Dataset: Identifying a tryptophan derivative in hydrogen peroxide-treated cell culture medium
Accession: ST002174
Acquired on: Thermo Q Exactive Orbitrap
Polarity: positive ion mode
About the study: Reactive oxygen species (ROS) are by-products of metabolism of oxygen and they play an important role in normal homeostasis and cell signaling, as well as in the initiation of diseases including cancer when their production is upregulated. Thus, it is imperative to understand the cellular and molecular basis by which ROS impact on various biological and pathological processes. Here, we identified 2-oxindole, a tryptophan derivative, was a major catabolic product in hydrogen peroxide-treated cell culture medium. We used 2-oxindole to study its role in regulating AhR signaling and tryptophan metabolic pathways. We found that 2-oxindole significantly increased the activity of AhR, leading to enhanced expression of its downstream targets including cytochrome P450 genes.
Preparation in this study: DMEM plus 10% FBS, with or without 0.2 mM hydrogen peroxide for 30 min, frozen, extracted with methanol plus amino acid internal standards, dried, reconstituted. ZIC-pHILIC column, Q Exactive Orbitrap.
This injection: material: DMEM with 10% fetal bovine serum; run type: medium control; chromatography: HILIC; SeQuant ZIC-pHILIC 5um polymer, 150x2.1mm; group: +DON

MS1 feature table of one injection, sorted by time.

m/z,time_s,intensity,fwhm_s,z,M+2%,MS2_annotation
102.0552,641,4.1e6,12,1,-,
74.0606,641,2.8e6,12,-,-,
132.1036,641,1.2e6,10,1,-,
107.0657,641,8.1e5,10,-,-,
78.0677,641,4.7e5,10,-,-,
221.0179,641,3.3e5,10,-,-,
257.8851,641,3.2e5,5,-,-,
132.0486,643,1.5e6,7,1,4,
132.1040,643,1.0e6,10,1,-,
120.0416,643,3.2e5,14,-,-,
132.0765,645,1.3e8,13,1,-,
133.0736,645,1.1e6,10,-,-,
258.1871,645,6.0e5,17,-,-,
114.0663,645,3.0e5,11,-,-,
165.1254,648,3.2e5,6,-,-,
134.0823,649,8.9e6,10,1,-,
129.0658,649,1.4e6,10,1,-,
132.0495,649,6.6e5,7,-,-,
149.0231,649,4.2e5,12,1,-,
87.0743,649,4.1e5,10,-,-,
94.0624,651,9.9e6,11,-,-,
90.0554,651,9.6e6,13,1,1,
165.1263,651,4.5e5,10,-,-,
93.0655,651,4.4e5,10,-,-,
156.1121,651,3.6e5,10,1,-,
244.0784,652,3.4e5,20,-,-,
165.0875,654,4.3e7,18,-,-,
156.0764,654,3.2e7,18,1,-,histidine; C6H9N3O2 [M+H]+
212.0944,654,1.3e7,89,-,-,
118.0792,654,5.3e6,18,-,-,
110.0715,654,4.2e6,17,1,-,C5H8N3+
164.0844,654,1.7e6,16,-,-,
164.0907,654,5.5e5,16,-,-,
383.1147,654,4.2e5,18,1,-,
203.0520,655,5.7e6,17,1,1,
187.0694,655,1.2e6,19,-,-,
178.0582,655,8.0e5,18,-,-,
104.0709,655,7.3e5,20,-,-,
268.1017,655,3.0e5,13,-,-,
165.0496,656,4.0e5,15,-,-,
90.0918,659,1.1e6,16,-,-,
234.0762,660,1.4e6,25,1,-,
170.0549,663,1.6e6,13,1,-,
151.9902,663,3.8e5,13,-,-,
174.0746,665,1.4e7,13,-,-,
169.0579,665,2.6e6,13,1,2,
135.0949,665,1.5e6,7,-,-,
146.0922,665,1.1e6,12,-,-,
190.0483,665,7.1e5,14,-,-,
156.0644,665,6.2e5,13,-,-,
148.1055,665,4.4e5,9,-,-,
152.1945,665,4.1e5,9,-,-,
130.0763,665,3.8e5,14,-,-,
157.0481,665,3.8e5,13,-,-,
196.0564,665,2.9e5,16,-,-,
135.0663,666,1.1e8,16,1,-,
147.0761,666,5.0e7,15,1,3,Glutamine; C5H10N2O3 [M+H]+
148.0731,666,3.5e7,16,1,-,
130.0497,666,2.9e7,16,1,2,
131.0468,666,1.5e7,16,1,-,
134.0632,666,4.1e6,15,-,-,
84.0449,666,3.5e6,16,-,-,
152.1267,666,2.7e6,15,-,-,
85.0419,666,2.5e6,15,1,-,
105.0846,666,2.0e6,15,-,-,
153.0896,666,1.3e6,15,-,-,
171.0759,666,6.1e5,18,1,52,
150.0864,666,5.1e5,15,-,-,
172.0729,666,4.7e5,15,-,-,
88.0731,666,3.7e5,16,-,-,
101.0713,666,3.4e5,15,-,-,
152.0927,668,2.2e8,15,1,1,
88.0582,668,2.3e7,16,-,-,
151.0896,668,8.2e6,15,-,-,
176.0927,668,4.8e6,15,1,-,
147.0442,668,5.4e5,9,-,-,
148.0410,668,3.6e5,9,-,-,
130.0233,668,3.4e5,8,-,-,
148.1064,668,3.1e5,13,-,-,
135.0380,670,1.3e6,9,-,-,
135.0940,670,7.6e5,16,-,-,
325.1598,670,4.2e5,12,-,-,
88.0434,670,3.5e5,14,-,-,
126.0219,671,1.5e6,10,-,-,
135.0949,671,1.1e6,14,-,-,
135.0372,671,1.0e6,12,-,-,
87.0549,671,5.2e5,16,-,-,
147.1079,671,4.7e5,9,-,-,
158.1536,671,3.9e5,50,-,-,
303.1779,671,3.2e5,12,-,-,
148.0398,671,2.8e5,15,-,-,
152.0580,672,2.0e6,12,-,-,
147.0432,672,4.5e5,12,-,-,
130.0223,672,2.9e5,12,-,-,
184.1171,674,5.5e5,6,-,-,
151.9912,674,2.9e5,14,-,-,
152.1270,675,1.1e6,6,-,-,
149.0573,677,1.8e6,8,1,-,
153.0768,679,4.1e7,12,-,-,
154.0738,679,1.0e7,11,-,-,
151.0703,679,9.9e6,11,1,-,
148.0602,679,9.7e6,12,-,-,
149.0636,679,2.3e6,11,-,-,
150.0670,679,2.1e6,11,-,-,
136.0635,679,1.2e6,12,-,-,
133.0599,679,1.2e6,12,-,-,
106.0686,679,1.1e6,12,-,-,
86.0516,679,9.5e5,11,-,-,
89.0553,679,9.4e5,12,-,-,
90.0554,680,8.5e5,10,-,-,
184.0274,682,4.2e6,17,1,-,
184.1163,682,1.7e6,6,1,-,
98.9846,682,4.6e5,17,-,-,
153.0421,682,4.1e5,7,-,-,
358.1238,682,3.5e5,12,-,-,
124.9998,683,1.6e6,15,-,-,C2H6O4P+
86.0969,683,1.1e6,17,-,-,
297.5872,683,4.1e5,17,-,-,
184.0727,685,4.3e8,17,1,1,
367.1380,685,2.1e7,13,1,1,
185.0701,685,1.0e6,17,-,-,
395.1599,685,8.3e5,20,1,-,
262.0498,686,1.1e7,23,1,3,
206.0547,686,5.4e6,21,1,-,
184.1182,686,4.1e6,15,1,-,
427.1049,686,2.7e6,13,1,4,
389.1200,686,1.2e6,14,1,-,
222.0284,686,4.9e5,23,-,-,
449.0867,688,2.9e5,13,1,-,
184.2099,689,4.8e5,10,-,-,
263.0493,690,4.2e5,23,-,-,
104.0709,692,1.0e6,15,1,-,
284.0315,692,4.3e5,23,-,-,
560.0774,692,2.9e5,14,1,-,
184.1191,693,1.9e6,8,-,-,
340.0267,693,2.9e5,24,-,-,
184.2082,696,4.1e5,7,-,-,
139.0550,697,2.9e6,11,-,-,
138.0580,697,8.4e5,8,-,-,
134.0447,697,3.6e5,9,-,-,
76.0399,702,8.5e6,14,1,-,
216.0626,702,3.5e6,12,1,1,
79.0436,702,1.4e6,12,-,-,
238.0443,702,6.7e5,11,1,-,
118.0612,706,2.8e7,13,1,-,C3H8N3O2+
110.0715,706,8.3e5,58,1,-,
119.0645,706,8.0e5,11,1,-,
119.0582,706,3.5e5,10,-,-,
83.0609,708,1.0e6,173,-,-,
106.0501,710,9.9e6,13,1,-,C3H7NO3 [M+H]+
110.0572,710,3.9e6,13,-,-,
88.0398,710,5.6e5,11,-,-,
118.0844,710,3.2e5,7,-,-,
212.0426,712,1.9e6,9,1,-,
315.0577,712,6.2e5,13,1,-,
176.1026,714,7.5e5,9,1,-,
234.0765,722,1.1e6,95,-,-,C7H17NNaO4S+
365.1043,722,8.0e5,15,1,2,
399.1435,722,4.0e5,22,1,13,
192.0321,725,4.4e5,15,1,3,
128.9535,741,4.4e5,58,-,-,
194.1019,755,3.0e5,24,-,-,
335.0728,756,3.5e5,11,1,-,
106.0865,760,2.1e6,25,-,-,
146.9800,769,1.2e6,773,-,-,
244.0785,785,5.6e5,16,1,-,
584.0879,785,3.4e5,11,1,10,
203.0520,786,3.1e6,16,1,1,
171.1125,786,6.5e5,167,1,-,
142.9479,800,3.2e5,49,-,-,
337.1707,802,2.1e6,13,1,1,
347.1790,802,1.5e6,13,1,1,
309.1647,807,1.3e6,14,1,1,C12H25N2O7+
317.1789,807,3.5e5,14,1,-,
432.1109,809,4.4e5,12,1,13,
436.1179,809,3.6e5,12,1,8,
307.5809,849,7.0e5,14,1,-,
623.1918,849,4.7e5,14,1,8,
308.0795,849,4.6e5,14,-,-,
307.0823,849,3.6e5,14,-,-,
312.0989,850,1.4e6,15,1,-,
309.5906,850,4.6e5,15,2,-,
213.0978,852,8.0e5,22,1,-,
311.0956,852,7.0e5,15,2,-,
214.0902,852,4.8e5,47,-,-,
142.9384,865,3.7e5,36,-,-,
133.0275,873,9.8e5,10,-,-,
248.0208,873,5.7e5,10,-,-,
104.0877,877,4.2e5,5,-,-,
74.0970,881,2.4e6,43,-,-,
104.1071,885,4.6e7,21,1,-,
104.0880,887,6.0e5,7,1,-,
104.1268,889,4.4e5,8,-,-,
165.0876,893,6.2e5,92,-,-,
156.0765,893,5.1e5,94,-,-,
104.0709,918,6.3e5,297,-,-,
265.1109,920,4.0e5,37,1,-,
90.0918,958,4.3e5,35,1,-,
133.0970,1044,3.2e6,28,1,1,
116.0707,1044,2.5e6,28,1,-,
